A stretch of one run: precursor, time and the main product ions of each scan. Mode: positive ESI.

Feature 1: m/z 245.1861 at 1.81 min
large, above 30% of base peak at m/z 228.155,245.185.
medium, 10-30% at m/z 110.066,113.064,129.098,135.016,150.976,166.054,168.142,180.076,181.030,198.086,198.135,206.046,215.026,227.149,228.131,228.187.

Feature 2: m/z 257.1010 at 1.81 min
large, above 30% of base peak at m/z 126.969,129.105,133.069,134.064,163.076,172.174,177.090,227.112,239.137,240.151.
medium, 10-30% at m/z 125.096,164.081,179.091,179.114,181.152,205.088,238.175,241.117.

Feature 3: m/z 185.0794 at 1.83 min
large, above 30% of base peak at m/z 166.045,167.104,185.077.
medium, 10-30% at m/z 123.079,138.059,142.129,144.132,149.098,157.090,160.976,163.123,167.063,168.106,169.090,183.112.
small, below 10% at m/z 161.978,167.041.

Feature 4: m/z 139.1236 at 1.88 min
large, above 30% of base peak at m/z 139.123.
medium, 10-30% at m/z 93.074.
small, below 10% at m/z 95.082,111.119,121.060.

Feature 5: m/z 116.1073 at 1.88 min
large, above 30% of base peak at m/z 116.109.
small, below 10% at m/z 97.063,100.078.

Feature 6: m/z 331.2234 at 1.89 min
large, above 30% of base peak at m/z 149.060,331.224.
medium, 10-30% at m/z 130.085,268.190.
small, below 10% at m/z 84.082,105.035,137.060,148.062,150.068,167.066,199.097,219.092,269.192,270.197,314.202,315.097,329.146,329.178.

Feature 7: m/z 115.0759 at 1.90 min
large, above 30% of base peak at m/z 115.076.
medium, 10-30% at m/z 97.065.

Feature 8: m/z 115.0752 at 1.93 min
large, above 30% of base peak at m/z 115.072.
medium, 10-30% at m/z 90.030,97.027,97.063,98.074.

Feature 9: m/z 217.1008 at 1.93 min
large, above 30% of base peak at m/z 183.103,201.117.
medium, 10-30% at m/z 100.079,125.063,130.086,144.080,154.130,158.158,159.045,163.063,181.060,184.116,200.130,200.167,202.119.
small, below 10% at m/z 86.078,153.086,157.084.

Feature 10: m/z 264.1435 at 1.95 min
large, above 30% of base peak at m/z 264.144.
medium, 10-30% at m/z 118.050,120.080.
small, below 10% at m/z 109.012,109.104,110.069,130.092,161.140,175.096,187.122,204.116,205.024,230.118,238.033,243.056,245.092,245.155,261.052.

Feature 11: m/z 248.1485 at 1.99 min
large, above 30% of base peak at m/z 248.149.
medium, 10-30% at m/z 187.117,212.125.
small, below 10% at m/z 134.042,149.098,159.130,184.123,185.118,186.111,188.093,193.056,203.174,204.127,219.072,221.076,229.125,232.187,246.194.

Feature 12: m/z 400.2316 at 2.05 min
large, above 30% of base peak at m/z 190.143.
medium, 10-30% at m/z 172.134,191.147,192.153,202.147.
small, below 10% at m/z 97.023,112.108,130.119,172.111,173.087,184.116,186.054,212.070,225.124,233.071,253.041,272.149,275.023.

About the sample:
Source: Homo sapiens
Acquired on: maXis
Study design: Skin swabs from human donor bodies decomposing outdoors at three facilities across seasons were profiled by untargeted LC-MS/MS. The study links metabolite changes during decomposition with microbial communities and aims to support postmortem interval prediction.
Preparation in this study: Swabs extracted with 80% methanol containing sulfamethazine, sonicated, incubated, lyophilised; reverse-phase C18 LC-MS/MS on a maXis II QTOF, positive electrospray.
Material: skin swab
Clinical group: deceased
Extract: 80% methanol
Treatment: decomposition of donor body outdoors
Method: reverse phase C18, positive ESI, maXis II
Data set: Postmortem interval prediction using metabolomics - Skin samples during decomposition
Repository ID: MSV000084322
